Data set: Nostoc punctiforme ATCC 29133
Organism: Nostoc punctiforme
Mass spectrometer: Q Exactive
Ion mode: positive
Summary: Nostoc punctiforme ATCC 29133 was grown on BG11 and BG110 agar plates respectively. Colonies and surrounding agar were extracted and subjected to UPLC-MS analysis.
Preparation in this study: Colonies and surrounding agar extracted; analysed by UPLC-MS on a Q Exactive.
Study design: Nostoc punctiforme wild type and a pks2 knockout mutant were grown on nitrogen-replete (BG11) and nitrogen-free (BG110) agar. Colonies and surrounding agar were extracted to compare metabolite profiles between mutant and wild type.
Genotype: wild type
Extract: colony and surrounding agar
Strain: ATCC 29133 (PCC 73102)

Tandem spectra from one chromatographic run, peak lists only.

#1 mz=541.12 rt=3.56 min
- Dominant (> 50 %): 428.8503 430.8503 541.1182
- Major (15–50 %): 429.8535 446.8614 447.8598 448.8605
- Minor (4–15 %): 92.0463 97.0284 359.1317 432.8483 452.8295 454.8234 466.8168

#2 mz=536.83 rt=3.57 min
- Dominant (> 50 %): 299.0602
- Major (15–50 %): 167.0547 300.0615 415.0356 428.8505 446.8621 467.7986 495.7967
- Minor (4–15 %): 91.0576 301.0583 344.9759 359.0273 468.8013 485.8111

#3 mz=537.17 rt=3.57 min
- Dominant (> 50 %): 299.0602 428.8519 446.8628
- Major (15–50 %): 167.0548 300.0604 415.0343 464.8729 467.8025 485.8109
- Minor (4–15 %): 107.9668 301.0586 410.8408 416.0362 495.8015

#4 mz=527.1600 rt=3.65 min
- Dominant (> 50 %): 365.1030 428.8511 446.8615
- Major (15–50 %): 527.1563
- Minor (4–15 %): 92.0462 368.8831 410.8401 464.8724 470.8460 487.7605
- Trace (≤ 4 %): 220.9335 451.8696 462.8184 486.2898

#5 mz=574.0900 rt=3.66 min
- Dominant (> 50 %): 136.0612
- Major (15–50 %): 506.8247
- Minor (4–15 %): 107.9668 220.9336 244.7467 348.0676 362.8817 380.8957 428.0348 450.8302 452.8292 470.8419 488.8166 516.8242

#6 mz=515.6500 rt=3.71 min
- Dominant (> 50 %): 272.0646 353.0895 434.1151
- Major (15–50 %): 85.0286 127.0388 335.1162 344.0863 353.1264 354.0923 428.8443 429.8471 450.8347 452.8300 492.8261

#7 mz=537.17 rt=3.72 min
- Dominant (> 50 %): 428.8511 446.8622
- Major (15–50 %): 167.0549 299.0604 464.8732
- Minor (4–15 %): 300.0610 301.0589 359.0267 368.8846 410.8388 415.0350 451.8658 467.8010 495.7953

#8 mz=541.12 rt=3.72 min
- Dominant (> 50 %): 428.8467 429.8498 430.8474 446.8598 448.8582 541.1177
- Major (15–50 %): 444.9253 447.8626
- Minor (4–15 %): 97.0282 135.0022 427.9379 428.8997 432.8453 539.1937

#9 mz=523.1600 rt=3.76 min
- Dominant (> 50 %): 400.8520 428.8468 463.1784 523.1590
- Major (15–50 %): 410.9494 446.8594 458.8581
- Minor (4–15 %): 90.9769 335.0918 402.8546 430.8597 452.8301 462.8497 464.1802

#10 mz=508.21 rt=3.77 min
- Dominant (> 50 %): 456.8585 466.8417 484.8542 508.2100
- Major (15–50 %): 334.1953 428.8515 429.8528 430.8473 438.8484 446.8574 447.8615 448.8377 467.8448 468.8380

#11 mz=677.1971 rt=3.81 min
- Dominant (> 50 %): 353.0902 515.1422 596.1666
- Major (15–50 %): 344.0835 425.1116 434.1151 584.7510 596.6680
- Minor (4–15 %): 496.8779 506.1372 516.1435 586.7650 612.7458 614.7499

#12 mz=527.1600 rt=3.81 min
- Dominant (> 50 %): 428.8514 446.8622
- Major (15–50 %): 365.1042 527.1575
- Minor (4–15 %): 107.9671 368.8864 410.8398 451.8689 464.8721
- Trace (≤ 4 %): 92.0464 288.9230 366.1064 459.7989 505.7731

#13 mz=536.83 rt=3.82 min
- Dominant (> 50 %): 299.0604
- Major (15–50 %): 167.0547 300.0613 301.0579 359.0277 415.0350 428.8498 446.8627 485.8120 495.7968
- Minor (4–15 %): 107.9667 223.0613 239.0935 467.7969

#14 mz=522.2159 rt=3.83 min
- Dominant (> 50 %): 463.1767 522.2145
- Major (15–50 %): 90.9766 282.9031 299.0610 300.0595 300.9146 301.0565 350.8914 400.8519 428.8490 452.8257 464.1799
- Minor (4–15 %): 418.8581

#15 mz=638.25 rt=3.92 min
- Dominant (> 50 %): 254.0877 272.0978
- Minor (4–15 %): 92.0389 140.0685 156.0509 273.0992 288.9214 312.0186 350.8912 351.3220 552.7710

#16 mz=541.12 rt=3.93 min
- Dominant (> 50 %): 428.8508 430.8472 446.8623 541.1196
- Major (15–50 %): 429.8514 447.8669 448.8588 452.8251 466.8146
- Minor (4–15 %): 107.9666 410.8438 432.8482 475.7899 476.8101

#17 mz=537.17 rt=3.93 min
- Dominant (> 50 %): 428.8514 446.8621
- Major (15–50 %): 299.0604 300.0606 464.8740
- Minor (4–15 %): 107.9669 167.0548 282.9034 301.0571 410.8393 415.0348 467.8030 485.8126 495.7974

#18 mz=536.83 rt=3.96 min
- Dominant (> 50 %): 299.0602
- Major (15–50 %): 167.0549 300.0613 301.0586 359.0262 415.0337 428.8510 446.8620 467.7977 485.8107 495.7952
- Minor (4–15 %): 91.0575 239.0937 344.9746

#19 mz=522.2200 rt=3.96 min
- Dominant (> 50 %): 400.8526 463.1774 522.2168
- Major (15–50 %): 90.9768 107.9666 220.9330 282.9040 299.0612 350.8907 428.8511 452.8245 464.1802
- Minor (4–15 %): 92.0466 301.0573

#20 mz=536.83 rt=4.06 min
- Dominant (> 50 %): 299.0608
- Major (15–50 %): 167.0549 300.0615 301.0577 415.0350 428.8499 446.8625 485.8120 495.7947
- Minor (4–15 %): 239.0939 344.9727 359.0258 410.8399 467.8040

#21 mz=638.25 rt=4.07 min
- Dominant (> 50 %): 254.0874 272.0978
- Minor (4–15 %): 156.0508 255.0911 273.0976 288.9200 350.8925 388.9957 420.8545 436.5100

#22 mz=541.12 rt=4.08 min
- Dominant (> 50 %): 428.8519 430.8490 446.8611 448.8586 541.1196
- Major (15–50 %): 429.8520 447.8615 452.8253 466.8174
- Minor (4–15 %): 107.9668 410.8446 420.8114 454.8184 476.8119

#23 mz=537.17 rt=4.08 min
- Dominant (> 50 %): 299.0605 428.8513 446.8627
- Major (15–50 %): 167.0547 300.0605 464.8712 495.7960
- Minor (4–15 %): 301.0574 344.9752 410.8413 415.0360 451.8658 467.7987 485.8113

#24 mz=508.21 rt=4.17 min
- Dominant (> 50 %): 466.8418 508.2114
- Major (15–50 %): 288.9209 334.1959 428.8548 429.8498 430.8473 438.8488 456.8583 484.8537
- Minor (4–15 %): 446.8584 447.8614 448.8524 467.8430

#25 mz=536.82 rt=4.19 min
- Dominant (> 50 %): 299.0605 428.8513
- Major (15–50 %): 167.0547 300.0615 415.0346 446.8648 467.8026 485.8107 495.7938
- Minor (4–15 %): 91.0577 107.9668 239.0933 301.0578 486.8064

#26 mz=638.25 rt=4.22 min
- Dominant (> 50 %): 254.0871 272.0978
- Major (15–50 %): 350.8907
- Minor (4–15 %): 107.9670 128.1637 156.0502 230.9851 273.1007 288.9203 505.4171

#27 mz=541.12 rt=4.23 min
- Dominant (> 50 %): 428.8516 429.8491 430.8493 446.8625 448.8581 541.1184
- Major (15–50 %): 431.8469 447.8620 452.8246 466.8206
- Minor (4–15 %): 92.0387 466.8755 478.8014 496.8181

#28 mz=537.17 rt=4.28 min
- Dominant (> 50 %): 299.0602 428.8513 446.8624
- Major (15–50 %): 167.0549 464.8732
- Minor (4–15 %): 107.9667 282.9040 300.0620 301.0576 410.8394 415.0365 467.8002 485.8106 495.7946

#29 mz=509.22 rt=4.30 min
- Dominant (> 50 %): 334.1961 456.8589 466.8428 484.8531 509.2155
- Major (15–50 %): 107.9667 220.9330 288.9204 335.1986 416.8367 428.8506 430.8484 438.8481 467.8442

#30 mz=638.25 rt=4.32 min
- Dominant (> 50 %): 272.0975
- Major (15–50 %): 254.0867 350.8899
- Minor (4–15 %): 52.0098 55.0143 90.9770 107.9669 115.9350 120.1485 156.0519 255.0889 273.1010 288.9224 411.1898

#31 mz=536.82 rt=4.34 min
- Dominant (> 50 %): 299.0602
- Major (15–50 %): 167.0549 300.0601 415.0341 428.8523 446.8630 467.8004 485.8118 495.7982
- Minor (4–15 %): 91.0577 107.9667 344.9759 477.7858 496.7999

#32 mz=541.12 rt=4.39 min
- Dominant (> 50 %): 428.8515 429.8532 430.8476 446.8617 448.8608 541.1194
- Major (15–50 %): 447.8642 452.8258 466.8206 476.8128
- Minor (4–15 %): 410.8406 431.8516 432.8468 438.8232

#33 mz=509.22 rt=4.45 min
- Dominant (> 50 %): 334.1956 456.8621 466.8427 509.2144
- Major (15–50 %): 107.9669 232.9276 288.9206 428.8481 430.8481 438.8489 446.8491 448.8510 484.8539 490.1998

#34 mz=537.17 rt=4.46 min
- Dominant (> 50 %): 299.0602 428.8517 446.8622
- Major (15–50 %): 167.0547 300.0602 464.8757
- Minor (4–15 %): 107.9667 282.9046 301.0598 410.8415 415.0371 467.7999 485.8127 495.7981

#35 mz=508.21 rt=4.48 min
- Dominant (> 50 %): 508.2117
- Major (15–50 %): 288.9204 334.1958 428.8533 430.8489 438.8479 456.8593 466.8445 484.8532
- Minor (4–15 %): 429.8536 446.8607 447.8614 448.8545 467.8434

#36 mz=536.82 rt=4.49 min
- Dominant (> 50 %): 299.0602 428.8499
- Major (15–50 %): 167.0547 300.0606 415.0364 446.8632 467.8005 485.8090 495.7939
- Minor (4–15 %): 92.0394 107.9665 301.0596 359.0276 416.0340

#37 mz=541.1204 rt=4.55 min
- Dominant (> 50 %): 428.8508 429.8507 430.8489 446.8616 448.8562 541.1183
- Major (15–50 %): 447.8617 452.8243 464.8745 466.8189
- Minor (4–15 %): 410.8434 432.8474 466.8779 539.1916

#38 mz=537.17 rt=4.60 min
- Dominant (> 50 %): 299.0604 428.8516 446.8626
- Major (15–50 %): 167.0554 464.8727
- Minor (4–15 %): 107.9668 282.9035 300.0614 410.8406 415.0356 451.8679 467.8034 485.8111 495.7963

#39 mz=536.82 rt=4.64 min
- Dominant (> 50 %): 299.0602
- Major (15–50 %): 167.0552 300.0607 415.0335 428.8517 446.8625 467.8011 485.8126 495.7980
- Minor (4–15 %): 107.9671 239.0950 301.0598 359.0286 477.7918

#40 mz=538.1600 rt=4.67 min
- Dominant (> 50 %): 428.8512 446.8624
- Major (15–50 %): 299.0605 429.8506 464.8722
- Minor (4–15 %): 107.9667 167.0547 300.0607 301.0579 368.8849 410.8372 447.8622 485.8104 495.7934

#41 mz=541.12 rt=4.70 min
- Dominant (> 50 %): 428.8514 429.8510 430.8481 446.8608 447.8630 448.8608 541.1193
- Major (15–50 %): 432.8492 466.8172
- Minor (4–15 %): 107.9671 431.8472 452.8228 476.8043 539.1873

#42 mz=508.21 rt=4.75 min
- Dominant (> 50 %): 456.8598 466.8420 508.2115
- Major (15–50 %): 288.9206 334.1965 368.8844 428.8510 429.8544 430.8512 438.8508 446.8577 447.8650 448.8523 484.8542

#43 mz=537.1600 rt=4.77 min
- Dominant (> 50 %): 428.8514 446.8619
- Major (15–50 %): 167.0548 299.0602 464.8729 495.7963
- Minor (4–15 %): 107.9666 282.9036 300.0603 410.8425 415.0350 451.8661 467.8016 485.8102

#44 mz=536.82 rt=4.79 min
- Dominant (> 50 %): 299.0605
- Major (15–50 %): 167.0551 300.0622 428.8516 446.8622 467.8013 485.8125 495.7977
- Minor (4–15 %): 107.9672 301.0592 359.0267 415.0360 477.7894 513.8049

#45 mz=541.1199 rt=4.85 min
- Dominant (> 50 %): 428.8510 429.8522 430.8474 446.8632 448.8593 541.1185
- Major (15–50 %): 447.8630 452.8285 466.8160
- Minor (4–15 %): 107.9667 432.8461 465.8773 475.8013 478.8104

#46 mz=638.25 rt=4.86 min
- Dominant (> 50 %): 254.0869 272.0975
- Major (15–50 %): 288.9207 350.8915 418.8797
- Minor (4–15 %): 156.0506 273.1010 494.8199 510.7748 545.7803 546.7761 547.7785 552.7672 574.7575

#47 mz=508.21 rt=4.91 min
- Dominant (> 50 %): 456.8603 466.8413 484.8528 508.2118
- Major (15–50 %): 288.9210 334.1962 416.8367 428.8523 429.8530 430.8505 438.8495 446.8600 447.8593 448.8582

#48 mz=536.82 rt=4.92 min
- Dominant (> 50 %): 299.0603 446.8622
- Major (15–50 %): 107.9668 167.0549 300.0612 301.0572 359.0261 415.0344 428.8514 467.8018 485.8136 495.7940
- Minor (4–15 %): 91.0577 496.7998

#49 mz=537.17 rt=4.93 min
- Dominant (> 50 %): 299.0604 428.8514 446.8625
- Major (15–50 %): 167.0550 300.0607 464.8729 495.7939
- Minor (4–15 %): 107.9669 282.9038 368.8846 410.8381 415.0348 467.8025 485.8110

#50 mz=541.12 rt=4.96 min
- Dominant (> 50 %): 428.8514 429.8531 430.8466 446.8619 448.8593 541.1191
- Major (15–50 %): 92.0397 447.8629 452.8247 466.8171
- Minor (4–15 %): 368.8878 449.8600 454.8174 539.1908

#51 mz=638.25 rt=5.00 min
- Dominant (> 50 %): 254.0868 272.0974
- Major (15–50 %): 350.8900
- Minor (4–15 %): 92.0459 107.9669 112.8575 126.0181 156.0511 273.0999 288.9214 479.9677

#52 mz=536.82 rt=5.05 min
- Dominant (> 50 %): 299.0603
- Major (15–50 %): 107.9669 167.0549 300.0610 428.8525 446.8611 467.8006 485.8147 495.7952
- Minor (4–15 %): 239.0940 301.0583 359.0266 415.0351 513.8083

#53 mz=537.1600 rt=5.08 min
- Dominant (> 50 %): 428.8515 446.8625
- Major (15–50 %): 167.0550 299.0608 464.8754
- Minor (4–15 %): 107.9669 282.9031 300.0615 301.0580 410.8390 415.0337 467.8015 485.8120 495.7961

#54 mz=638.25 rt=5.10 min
- Dominant (> 50 %): 254.0874 272.0977
- Major (15–50 %): 288.9202 350.8902 418.8785 494.8174
- Minor (4–15 %): 273.1010 434.1475 545.7698 546.7833 547.7777 550.7780 564.7800 568.7794

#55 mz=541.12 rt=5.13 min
- Dominant (> 50 %): 428.8523 429.8510 430.8498 446.8608 448.8593 541.1194
- Major (15–50 %): 107.9669 447.8661 452.8261 454.8277 466.8192 476.8174 539.1941
- Minor (4–15 %): 431.8481

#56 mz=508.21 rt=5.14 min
- Dominant (> 50 %): 456.8586 466.8430 484.8547 508.2106
- Major (15–50 %): 288.9206 334.1962 416.8352 428.8510 429.8516 430.8495 438.8506 446.8622 447.8611 448.8525

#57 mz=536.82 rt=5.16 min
- Dominant (> 50 %): 299.0602
- Major (15–50 %): 107.9665 167.0549 300.0610 415.0329 428.8528 446.8627 467.8043 468.8098 485.8100 495.7966
- Minor (4–15 %): 301.0579 359.0251 477.7924

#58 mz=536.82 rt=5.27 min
- Dominant (> 50 %): 299.0602
- Major (15–50 %): 107.9667 167.0548 300.0598 428.8537 446.8634 467.8028 485.8089 495.7953
- Minor (4–15 %): 91.0577 239.0933 301.0577 359.0268 415.0347

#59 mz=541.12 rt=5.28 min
- Dominant (> 50 %): 428.8524 429.8525 430.8481 446.8645 448.8565 541.1183
- Major (15–50 %): 447.8617 452.8259 454.8251 466.8196
- Minor (4–15 %): 410.8416 438.8223 468.8137 539.1891

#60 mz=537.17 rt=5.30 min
- Dominant (> 50 %): 428.8511 446.8617
- Major (15–50 %): 167.0551 299.0605 464.8719
- Minor (4–15 %): 107.9666 282.9036 300.0612 300.9138 410.8413 415.0337 467.8008 485.8146 495.7994

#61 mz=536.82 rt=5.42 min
- Dominant (> 50 %): 299.0605
- Major (15–50 %): 167.0549 300.0607 301.0578 415.0339 428.8527 446.8633 467.7997 485.8101 495.7958
- Minor (4–15 %): 107.9667 359.0270 477.7877 496.7984

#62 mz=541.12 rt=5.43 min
- Dominant (> 50 %): 428.8511 430.8478 446.8626 448.8583 541.1185
- Major (15–50 %): 429.8496 447.8611 452.8277 466.8199 539.1924
- Minor (4–15 %): 107.9673 431.8491 438.8195 459.8024

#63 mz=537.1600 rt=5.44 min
- Dominant (> 50 %): 299.0604 428.8517 446.8622
- Major (15–50 %): 167.0545 464.8726
- Minor (4–15 %): 107.9669 282.9039 300.0609 410.8419 415.0348 467.8021 485.8088 495.7963 496.8026

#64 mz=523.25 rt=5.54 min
- Dominant (> 50 %): 139.0866 157.0963 400.8501 428.8472
- Major (15–50 %): 90.9769 282.9040 408.8329 417.8407 446.8605 479.1424
- Minor (4–15 %): 300.9142 370.8746 450.8400 482.8137

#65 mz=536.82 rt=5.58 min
- Dominant (> 50 %): 299.0605 428.8517
- Major (15–50 %): 107.9667 167.0543 300.0624 301.0580 415.0353 446.8634 467.8006 485.8107 495.7956
- Minor (4–15 %): 239.0939 344.9742 416.0352

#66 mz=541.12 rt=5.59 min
- Dominant (> 50 %): 428.8520 429.8520 430.8497 446.8612 541.1169
- Major (15–50 %): 432.8418 447.8621 448.8611 466.8174
- Minor (4–15 %): 282.9038 452.8277 476.8115 500.8464 539.1915

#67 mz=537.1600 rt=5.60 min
- Dominant (> 50 %): 299.0605 428.8514 446.8622
- Major (15–50 %): 167.0547 300.0603 464.8731
- Minor (4–15 %): 107.9668 282.9041 301.0584 359.0266 410.8390 467.8032 485.8099 495.7964

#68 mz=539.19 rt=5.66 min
- Dominant (> 50 %): 428.8515 446.8620
- Major (15–50 %): 429.8521 430.8468 447.8637 448.8596 464.8714 539.1927
- Minor (4–15 %): 107.9668 282.9036 299.0605 410.8394 452.8229 466.8181

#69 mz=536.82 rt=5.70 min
- Dominant (> 50 %): 299.0603
- Major (15–50 %): 167.0547 300.0609 301.0596 428.8512 446.8626 467.8030 485.8079 495.7956
- Minor (4–15 %): 107.9667 149.0446 239.0938 344.9744 415.0340

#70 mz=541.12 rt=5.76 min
- Dominant (> 50 %): 428.8518 429.8522 430.8458 446.8634 447.8634 448.8595 541.1176
- Major (15–50 %): 452.8262 466.8176 539.1931
- Minor (4–15 %): 92.0455 300.9133 465.8701 476.8149

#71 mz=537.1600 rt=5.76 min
- Dominant (> 50 %): 428.8515 446.8624
- Major (15–50 %): 299.0604
- Minor (4–15 %): 107.9668 167.0549 282.9036 300.0614 300.9138 410.8415 415.0344 464.8730 467.8009 485.8105 495.7964

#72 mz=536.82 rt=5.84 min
- Dominant (> 50 %): 299.0605
- Major (15–50 %): 167.0549 300.0591 428.8526 446.8625 467.7951 485.8126 495.7945
- Minor (4–15 %): 107.9668 239.0944 301.0573 359.0281 415.0349 416.0353

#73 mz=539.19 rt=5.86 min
- Dominant (> 50 %): 428.8516 446.8620
- Major (15–50 %): 429.8504 430.8474 447.8617 448.8572 464.8742 539.1924
- Minor (4–15 %): 107.9668 282.9046 301.0592 410.8389 452.8273 466.8179

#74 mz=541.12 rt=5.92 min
- Dominant (> 50 %): 428.8518 429.8520 430.8486 446.8628 448.8621 541.1193
- Major (15–50 %): 447.8622 452.8248 466.8151 476.8109 539.1910
- Minor (4–15 %): 368.8864 431.8513 432.8445

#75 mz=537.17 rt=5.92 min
- Dominant (> 50 %): 299.0604 428.8515 446.8619
- Major (15–50 %): 167.0547 300.0610 464.8747
- Minor (4–15 %): 107.9668 282.9036 301.0586 410.8407 415.0353 467.7962 485.8100 495.7977

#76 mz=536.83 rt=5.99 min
- Dominant (> 50 %): 299.0605 428.8516
- Major (15–50 %): 107.9668 167.0550 300.0604 301.0577 359.0266 415.0356 446.8625 467.8022 485.8129 495.7964
- Minor (4–15 %): 239.0938 464.8698

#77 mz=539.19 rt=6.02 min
- Dominant (> 50 %): 428.8514 446.8620
- Major (15–50 %): 429.8524 430.8472 447.8632 448.8604 464.8746 539.1936
- Minor (4–15 %): 282.9034 299.0602 300.0610 410.8412 452.8204 466.8192

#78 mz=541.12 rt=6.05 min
- Dominant (> 50 %): 428.8525 429.8507 430.8483 446.8633 448.8597 541.1206
- Major (15–50 %): 447.8633 452.8207 466.8195 539.1935
- Minor (4–15 %): 431.8498 432.8443 464.8774 476.8109

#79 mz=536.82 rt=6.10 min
- Dominant (> 50 %): 299.0607 428.8520
- Major (15–50 %): 167.0545 300.0600 415.0348 446.8635 467.8025 485.8122 495.7982
- Minor (4–15 %): 91.0576 107.9669 477.7896 496.8015 506.8169

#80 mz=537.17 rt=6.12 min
- Dominant (> 50 %): 299.0607 428.8519 446.8625
- Major (15–50 %): 167.0549 300.0603 464.8713
- Minor (4–15 %): 107.9669 282.9035 301.0579 410.8449 415.0350 467.8022 485.8127 495.7971

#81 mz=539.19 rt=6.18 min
- Dominant (> 50 %): 428.8518 446.8622
- Major (15–50 %): 429.8528 430.8496 447.8598 448.8596 539.1912
- Minor (4–15 %): 107.9669 299.0602 301.0584 410.8415 452.8228 464.8718 466.8192

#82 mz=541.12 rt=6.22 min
- Dominant (> 50 %): 428.8526 429.8505 446.8637 448.8606 541.1205
- Major (15–50 %): 92.0396 430.8489 447.8653 452.8281 466.8154 539.1942
- Minor (4–15 %): 107.9671 431.8458 458.8064

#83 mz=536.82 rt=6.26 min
- Dominant (> 50 %): 299.0605
- Major (15–50 %): 107.9672 167.0550 300.0607 415.0352 428.8530 446.8619 467.8036 485.8119 495.7988
- Minor (4–15 %): 92.0456 301.0585 416.0354 496.7972

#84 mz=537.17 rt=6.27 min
- Dominant (> 50 %): 299.0602 428.8513 446.8616
- Major (15–50 %): 167.0549 410.8396 464.8740
- Minor (4–15 %): 107.9673 282.9042 300.0615 301.0598 415.0359 467.8018 485.8148 495.7954

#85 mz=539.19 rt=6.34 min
- Dominant (> 50 %): 428.8514 446.8622
- Major (15–50 %): 429.8506 430.8473 447.8631 448.8593 539.1924
- Minor (4–15 %): 282.9023 299.0604 301.0582 368.8842 410.8400 452.8243 464.8742

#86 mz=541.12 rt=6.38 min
- Dominant (> 50 %): 428.8509 429.8512 430.8484 446.8603 448.8580 541.1193
- Major (15–50 %): 447.8653 452.8249 466.8211 539.1934
- Minor (4–15 %): 368.8831 432.8429 449.8636 454.8208

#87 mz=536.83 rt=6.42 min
- Dominant (> 50 %): 299.0602 428.8510
- Major (15–50 %): 107.9671 167.0549 300.0610 415.0354 446.8631 467.8050 485.8101 495.7978
- Minor (4–15 %): 91.0580 239.0942 359.0264 477.7871

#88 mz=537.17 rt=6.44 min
- Dominant (> 50 %): 299.0604 428.8511 446.8621
- Major (15–50 %): 167.0550 300.0596 464.8727
- Minor (4–15 %): 107.9668 282.9038 301.0589 410.8400 451.8679 467.8038 485.8079 495.7980

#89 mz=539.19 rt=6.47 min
- Dominant (> 50 %): 428.8518 446.8619
- Major (15–50 %): 429.8499 430.8493 447.8620 448.8601 464.8713 539.1931
- Minor (4–15 %): 107.9667 282.9034 368.8852 410.8403 452.8249 466.8177

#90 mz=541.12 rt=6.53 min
- Dominant (> 50 %): 428.8517 430.8489 446.8616 448.8585 541.1190
- Major (15–50 %): 429.8529 447.8600 452.8234 466.8196 539.1895
- Minor (4–15 %): 92.0396 431.8409 454.8262 464.8729

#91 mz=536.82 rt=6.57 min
- Dominant (> 50 %): 299.0603
- Major (15–50 %): 167.0547 300.0620 415.0364 428.8513 446.8642 495.7973
- Minor (4–15 %): 107.9668 301.0595 344.9742 359.0267 416.0353 467.8014 485.8093
